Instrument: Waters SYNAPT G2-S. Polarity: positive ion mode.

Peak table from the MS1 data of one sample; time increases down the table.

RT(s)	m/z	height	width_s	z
1122	98.971	3.6e2	2	-
1122	713.028	6.1e2	2	-
1122	689.392	3.8e2	5	-
1122	338.034	3.7e2	9	-
1123	268.250	4.6e2	1	-
1123	442.038	4.0e2	5	-
1124	658.038	3.7e2	1	-
1124	711.034	4.6e2	2	1
1124	391.034	4.2e2	6	-
1124	713.030	6.1e2	7	-
1125	607.029	4.9e2	4	-
1125	605.032	4.5e2	7	1
1125	706.292	5.1e2	4	1
1126	495.038	3.6e2	7	-
1126	667.382	3.8e2	1	-
1126	1057.580	3.6e2	2	-
1126	904.647	4.8e2	3	-
1127	503.027	5.4e2	2	-
1127	391.032	3.9e2	2	-
1127	1056.565	3.8e2	1	-
1127	904.649	3.7e2	2	-
1128	715.025	4.7e2	2	-
1128	605.028	4.4e2	3	1
1128	268.252	3.8e2	2	-
1128	605.034	4.1e2	3	-
1128	393.031	3.8e2	3	-
1129	340.031	4.0e2	6	-
1130	1056.573	4.1e2	3	-
1130	513.394	4.0e2	3	-
1131	924.504	3.9e2	3	-
1131	715.026	4.5e2	2	-
1131	1057.577	3.9e2	5	-
1131	609.028	3.6e2	3	-
1132	98.971	4.0e2	1	-
1132	1056.572	4.3e2	5	-
1132	338.033	4.3e2	3	-
1132	1196.025	4.1e2	1	-
1132	1100.601	3.9e2	3	-
1133	711.037	4.0e2	2	1
1133	660.031	4.0e2	2	-
